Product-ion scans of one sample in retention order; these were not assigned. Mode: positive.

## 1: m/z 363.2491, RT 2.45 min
99.1241: 34,
148.8947: 29,
247.0819: 100,
265.0406: 38,
305.0482: 8,
345.2068: 13,
346.0307: 4

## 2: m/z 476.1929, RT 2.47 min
220.9743: 3,
295.1486: 4,
369.0486: 27,
443.1503: 4,
458.1247: 11,
459.1319: 100

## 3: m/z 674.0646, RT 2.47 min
142.0298: 4,
162.9907: 11,
165.0058: 4,
170.0247: 6,
192.9645: 9,
194.8080: 4,
219.9753: 8,
222.9328: 19,
245.0552: 6,
249.0125: 10,
251.0288: 8,
266.9871: 5,
277.0081: 100,
279.0244: 18,
280.7930: 3,
291.9966: 4,
295.0191: 13,
305.9695: 8,
306.9791: 5,
322.9823: 12,
323.0155: 84,
324.0025: 11,
350.9885: 4,
358.9219: 6,
369.0008: 22,
370.0105: 7,
470.9468: 7,
494.3156: 4

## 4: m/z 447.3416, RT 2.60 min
141.1162: 34,
171.1664: 5,
280.9296: 5,
287.8940: 7,
289.1555: 39,
293.3108: 6,
307.2580: 29,
311.3605: 6,
318.3307: 5,
326.9873: 15,
343.1238: 8,
358.0545: 12,
374.2793: 5,
375.1203: 10,
384.2923: 7,
389.3573: 13,
401.1371: 5,
402.3023: 19,
403.2250: 5,
406.0680: 11,
411.2533: 11,
412.1335: 11,
415.0694: 15,
419.2737: 6,
428.1602: 7,
429.3466: 81,
430.2648: 100,
431.1609: 28

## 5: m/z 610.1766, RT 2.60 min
114.0900: 17,
147.0627: 5,
149.0431: 49,
167.0530: 7,
184.0692: 3,
209.1609: 3,
221.0816: 63,
225.0378: 6,
239.0921: 27,
266.9951: 18,
276.2925: 3,
281.0478: 42,
285.0063: 96,
299.0580: 39,
344.9716: 9,
355.0656: 100,
400.9791: 28,
418.9902: 12

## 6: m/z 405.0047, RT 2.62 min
97.0275: 83,
97.0749: 16,
104.0760: 5,
105.0323: 9,
114.0902: 10,
116.0697: 5,
154.0627: 5,
164.9184: 35,
175.0135: 23,
211.0670: 4,
213.0473: 27,
229.8337: 6,
231.0751: 100,
232.8998: 5,
272.3433: 6,
287.1375: 15,
298.8426: 5,
349.0902: 10,
359.2664: 6,
387.0812: 6,
405.0040: 11

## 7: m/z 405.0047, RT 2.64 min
97.0537: 8,
227.1786: 12,
231.0740: 10,
275.0943: 52,
277.2490: 9,
283.0338: 8,
285.0268: 14,
287.1277: 13,
288.2681: 10,
295.1899: 10,
301.0811: 9,
307.0551: 73,
324.8034: 9,
327.1852: 17,
330.1866: 13,
331.1851: 8,
339.8194: 18,
341.3180: 12,
349.1761: 23,
359.2145: 26,
360.1627: 30,
361.1383: 27,
368.8895: 38,
373.2712: 17,
377.3895: 11,
386.2313: 27,
387.1989: 100,
388.2195: 16

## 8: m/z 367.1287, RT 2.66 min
160.0276: 100,
208.0434: 21,
232.0396: 5,
335.0702: 20

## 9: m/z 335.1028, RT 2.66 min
91.0533: 9,
114.0361: 8,
160.0407: 100,
176.0684: 65,
189.0666: 14,
217.0614: 26,
220.0399: 6,
289.0982: 3,
335.1018: 80

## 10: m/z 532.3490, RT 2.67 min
319.1055: 4,
375.1678: 100,
431.2294: 84,
487.2911: 29,
532.3492: 5

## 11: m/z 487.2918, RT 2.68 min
319.1055: 20,
375.1677: 100,
431.2291: 14

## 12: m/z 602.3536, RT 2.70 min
268.1346: 5,
414.2904: 14,
431.2408: 7,
469.4874: 3,
487.2860: 100,
523.6974: 5,
527.7889: 3,
566.5109: 12,
567.5192: 8,
583.3309: 3,
584.3618: 38,
585.4069: 14

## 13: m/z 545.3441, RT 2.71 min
229.2078: 12,
271.0829: 15,
369.1417: 14,
372.2925: 11,
373.2234: 13,
382.3614: 17,
401.3611: 17,
413.8915: 63,
443.3869: 16,
448.1237: 13,
465.2202: 12,
481.2860: 16,
482.2968: 28,
487.3865: 18,
489.2634: 26,
495.1429: 11,
501.2909: 11,
502.7910: 43,
509.0707: 35,
510.7275: 40,
514.2628: 30,
517.2812: 20,
523.5977: 15,
526.1581: 78,
527.3639: 100,
528.3091: 94,
536.8536: 49,
541.3074: 38

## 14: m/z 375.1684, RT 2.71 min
263.0440: 48,
319.1058: 100,
375.1681: 57

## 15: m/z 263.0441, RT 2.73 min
145.9874: 10,
156.9981: 39,
164.9842: 22,
182.1837: 14,
182.9980: 30,
203.0452: 10,
215.1515: 15,
217.1407: 46,
227.0945: 90,
235.1632: 25,
244.1338: 13,
245.1020: 100

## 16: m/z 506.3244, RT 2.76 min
108.0427: 7,
114.0902: 4,
244.1086: 3,
263.0394: 7,
308.2899: 4,
320.1077: 6,
321.1081: 7,
375.1626: 20,
376.1718: 70,
377.1733: 100,
432.2311: 16,
433.2355: 62,
489.2953: 15

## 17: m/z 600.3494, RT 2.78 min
257.2335: 5,
313.3022: 12,
314.1993: 5,
363.1213: 3,
390.2604: 5,
426.0964: 5,
428.3848: 3,
451.3787: 4,
487.2623: 4,
488.4116: 5,
495.5696: 7,
518.4396: 3,
543.3558: 16,
544.3353: 63,
545.2999: 6,
554.4251: 7,
556.5170: 5,
572.3203: 4,
582.2464: 29,
583.5927: 100,
586.0289: 7,
594.8085: 7

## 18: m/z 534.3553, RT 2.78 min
320.1113: 4,
321.1102: 3,
375.1675: 15,
376.1710: 77,
377.1735: 100,
431.2267: 4,
432.2321: 38,
433.2353: 91,
488.2975: 5,
489.2973: 40,
534.3504: 4

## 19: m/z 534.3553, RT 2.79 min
432.2494: 8,
433.2270: 17,
488.3807: 19,
489.3152: 100,
516.2631: 3

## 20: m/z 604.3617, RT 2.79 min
116.0694: 100,
117.0726: 31,
118.0734: 6,
118.0850: 23,
319.1056: 6,
375.1678: 33,
431.2290: 6

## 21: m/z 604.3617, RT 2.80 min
263.1735: 5,
265.2229: 15,
319.2739: 6,
431.2678: 15,
487.2957: 100,
487.9413: 5,
586.3486: 4,
587.3936: 6,
598.2231: 4

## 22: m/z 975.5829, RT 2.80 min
319.1058: 13,
320.1094: 10,
375.1682: 96,
376.1716: 100,
377.1740: 34,
431.2292: 27,
432.2331: 37,
433.2363: 17,
487.2928: 3,
488.2944: 6

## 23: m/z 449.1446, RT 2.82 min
260.9891: 9,
337.0195: 59,
393.0819: 100,
449.1444: 13

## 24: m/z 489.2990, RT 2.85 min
319.1052: 4,
320.1089: 13,
321.1125: 12,
375.1714: 7,
376.1717: 57,
377.1738: 100,
433.2365: 16

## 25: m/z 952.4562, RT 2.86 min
605.6224: 12,
612.5831: 15,
613.5427: 10,
616.3217: 10,
651.6871: 10,
653.7062: 10,
655.4776: 9,
668.7099: 10,
691.5537: 14,
692.6719: 13,
777.2277: 8,
789.3203: 11,
801.4639: 16,
839.2515: 9,
841.0994: 10,
878.6552: 11,
887.4825: 10,
892.6650: 8,
898.6179: 17,
899.6548: 16,
917.4976: 18,
922.6689: 16,
925.6980: 22,
928.7372: 13,
932.6576: 19,
934.5820: 100,
935.4642: 63,
937.8047: 20

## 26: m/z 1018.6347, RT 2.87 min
403.4565: 16,
428.4135: 14,
479.2029: 12,
525.6902: 16,
533.3041: 33,
579.1608: 12,
660.8999: 24,
710.1473: 21,
808.7909: 11,
836.4926: 11,
848.6500: 14,
890.7084: 10,
901.5695: 15,
924.4105: 11,
929.3876: 16,
936.7726: 17,
957.4940: 12,
962.5796: 11,
970.4890: 12,
973.4154: 34,
974.4849: 11,
981.4307: 15,
982.3831: 12,
983.8468: 26,
990.6508: 17,
999.6486: 18,
1000.5641: 67,
1001.6161: 100

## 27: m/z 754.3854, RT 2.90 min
362.3484: 47,
393.3822: 19,
427.3559: 19,
465.2639: 35,
485.2077: 18,
486.4579: 23,
487.4032: 65,
515.9033: 26,
537.8941: 38,
549.5051: 33,
613.4957: 19,
616.4951: 20,
617.6718: 38,
622.6769: 27,
640.4706: 17,
655.5935: 17,
680.5015: 38,
690.6375: 63,
692.3743: 19,
710.1731: 24,
717.8053: 33,
719.7760: 31,
720.9066: 20,
724.5905: 59,
733.4381: 56,
735.7277: 78,
736.7294: 100,
744.6499: 81

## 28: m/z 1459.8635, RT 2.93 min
431.1574: 17,
556.1831: 5,
682.8474: 13,
801.1663: 10,
982.1390: 6,
990.8450: 9,
1037.3982: 6,
1053.6509: 18,
1073.1906: 20,
1150.2040: 6,
1193.6323: 24,
1197.0153: 11,
1256.3661: 16,
1257.7432: 22,
1288.0231: 22,
1327.7174: 17,
1407.4391: 40,
1432.1350: 24,
1441.4215: 100

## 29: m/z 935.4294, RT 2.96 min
359.2786: 17,
431.2790: 27,
487.3991: 81,
550.9116: 21,
551.6270: 16,
577.7039: 15,
585.4360: 20,
595.2221: 23,
606.6597: 29,
607.5866: 25,
625.6363: 16,
633.3634: 17,
634.7239: 49,
635.9153: 25,
652.5975: 18,
664.0810: 18,
678.6165: 21,
719.3785: 17,
749.5820: 26,
750.7238: 26,
776.0413: 19,
826.2917: 28,
899.5759: 31,
900.5164: 32,
901.4321: 17,
917.3031: 72,
918.1219: 100,
927.7966: 34

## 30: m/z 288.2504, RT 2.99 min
106.0852: 100,
227.1977: 36,
270.2396: 5,
288.2500: 30

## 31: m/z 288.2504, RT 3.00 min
88.0519: 14,
106.0543: 100,
227.1406: 44,
270.1689: 17

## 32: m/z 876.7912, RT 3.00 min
95.0845: 14,
97.1001: 7,
109.1000: 11,
111.1156: 4,
121.0999: 6,
123.1153: 6,
135.1153: 8,
137.1307: 3,
149.1304: 4,
239.2336: 6,
247.2388: 6,
265.2494: 16,
575.4976: 5,
577.5114: 100,
579.5237: 4,
603.5268: 47,
605.5433: 5

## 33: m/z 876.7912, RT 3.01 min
575.6390: 6,
576.6467: 3,
577.5380: 100,
579.4599: 5,
603.5402: 39,
605.6305: 4,
859.8593: 17

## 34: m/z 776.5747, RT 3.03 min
184.0657: 57,
185.0011: 25,
293.3154: 6,
324.2328: 13,
339.1442: 20,
369.3010: 6,
385.3054: 15,
392.2463: 12,
409.3398: 8,
447.2559: 12,
489.4493: 12,
560.4060: 16,
589.5030: 6,
591.6322: 74,
635.4976: 9,
640.2833: 17,
660.2332: 6,
672.4646: 10,
679.3853: 9,
692.4224: 9,
695.3494: 6,
713.7556: 42,
716.4908: 10,
741.3347: 10,
749.5507: 10,
758.5670: 100,
759.3879: 33,
766.7303: 9

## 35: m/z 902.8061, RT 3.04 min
91.0535: 6,
93.0689: 27,
95.0846: 100,
97.1001: 56,
99.0811: 5,
107.0843: 22,
109.1000: 58,
111.0794: 5,
111.1155: 22,
121.0998: 61,
123.1154: 29,
135.1152: 59,
137.1313: 13,
149.1306: 31,
151.1461: 7,
153.1230: 5,
163.1451: 13,
165.1608: 8,
184.0708: 21,
247.2388: 16,
265.2487: 36,
339.2845: 18,
575.5057: 4,
577.5065: 5,
601.5132: 6,
603.5273: 82,
605.5484: 7,
874.7641: 5

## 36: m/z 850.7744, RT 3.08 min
549.6063: 11,
550.5977: 7,
551.5349: 81,
576.6093: 5,
577.5614: 100,
578.2365: 6,
579.7053: 9,
605.5320: 10,
832.6351: 3,
833.9105: 14

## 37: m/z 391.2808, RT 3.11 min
113.0631: 29,
148.9584: 98,
166.9179: 22,
211.1477: 5,
260.9799: 31,
279.0714: 100,
373.2336: 15,
374.1020: 26,
382.1521: 5,
382.8817: 4

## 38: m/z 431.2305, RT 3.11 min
98.9832: 100,
104.9912: 4,
208.9506: 23,
210.9476: 13,
319.1054: 3,
375.1680: 4,
431.2252: 14

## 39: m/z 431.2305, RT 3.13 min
104.9817: 5,
208.9071: 8,
211.0197: 3,
318.8776: 56,
320.0751: 5,
320.8667: 100,
343.1120: 6,
348.4318: 3,
349.0868: 10,
364.8802: 4,
375.1423: 43,
413.1909: 12

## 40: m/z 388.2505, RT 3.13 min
104.9911: 5,
133.0844: 100,
177.1099: 25,
327.1972: 5,
371.2232: 17

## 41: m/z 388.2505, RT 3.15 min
219.9075: 8,
224.0487: 3,
241.0868: 11,
269.0235: 100,
307.0103: 29,
313.2497: 4,
321.8991: 3,
323.0471: 4,
332.1318: 6,
356.3080: 5,
375.2122: 7

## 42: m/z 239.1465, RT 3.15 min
90.9757: 19,
104.9912: 100,
106.9952: 4,
133.0844: 62,
151.0949: 5,
157.0037: 4,
171.0195: 12,
177.1098: 8,
179.0678: 7,
181.0816: 3,
195.1196: 5,
207.0600: 6

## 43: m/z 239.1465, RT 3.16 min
105.0501: 5,
133.0333: 100,
151.1648: 12,
156.9677: 15,
170.9959: 45,
173.0426: 8,
177.0440: 37,
179.1057: 10,
181.0517: 3,
187.0795: 3,
193.0541: 4,
195.0702: 8,
197.1066: 6,
207.1031: 10,
221.1962: 34

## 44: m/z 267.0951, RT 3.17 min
122.0698: 3,
179.1021: 4,
184.8867: 4,
209.0757: 7,
224.9761: 100

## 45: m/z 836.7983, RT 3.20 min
372.2235: 7,
554.3286: 10,
591.3813: 8,
605.2053: 16,
629.8132: 13,
660.3706: 11,
668.4979: 13,
673.0829: 100,
688.9794: 16,
695.2444: 11,
701.2134: 9,
719.3549: 14,
740.6252: 8,
748.4833: 21,
749.5724: 27,
755.0538: 87,
757.5621: 8,
766.4620: 21,
769.4465: 17,
776.5361: 8,
789.6139: 15,
793.5175: 8,
794.6628: 10,
805.1783: 11,
818.7574: 9,
819.4381: 9,
822.4342: 26,
829.7753: 26

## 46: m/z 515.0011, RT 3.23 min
104.9912: 36,
186.9930: 100,
268.9950: 51

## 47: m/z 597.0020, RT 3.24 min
104.9913: 33,
128.9518: 6,
186.9931: 100,
268.9949: 84

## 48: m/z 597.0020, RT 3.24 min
433.0115: 43,
514.9849: 100,
539.0880: 4,
553.0156: 25

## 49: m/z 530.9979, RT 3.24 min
104.9912: 57,
120.9646: 16,
128.9517: 17,
144.9257: 6,
144.9829: 49,
160.0332: 6,
163.9048: 6,
186.9926: 71,
202.9663: 22,
220.8484: 5,
226.9846: 100,
268.3033: 6,
268.9952: 10,
284.9655: 6,
404.8904: 6,
479.6874: 5,
514.9729: 7,
515.4168: 5

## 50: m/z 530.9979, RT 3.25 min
366.9399: 9,
433.0192: 3,
448.9298: 31,
473.0917: 28,
486.2781: 4,
487.0183: 100

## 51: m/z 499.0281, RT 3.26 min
268.9727: 6,
334.9862: 48,
351.0408: 10,
416.9215: 100,
455.0455: 16,
461.1583: 4,
466.8636: 4,
469.1971: 3,
482.1931: 3

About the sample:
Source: Homo sapiens
MS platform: LTQ Orbitrap Velos
Study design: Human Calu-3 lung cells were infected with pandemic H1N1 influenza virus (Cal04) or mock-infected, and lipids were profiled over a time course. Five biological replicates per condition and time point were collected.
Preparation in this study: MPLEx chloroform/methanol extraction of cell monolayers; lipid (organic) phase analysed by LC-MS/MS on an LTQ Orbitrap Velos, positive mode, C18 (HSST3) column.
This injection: material: cultured lung cells, lipid extract; extract: MPLEx chloroform/methanol, organic phase (lipids); time: 24 h; method: lipidomics LC-MS/MS, positive mode, C18 column, LTQ Orbitrap Velos; strain: Calu-3; treatment: pandemic H1N1 influenza virus (Cal04)
Title: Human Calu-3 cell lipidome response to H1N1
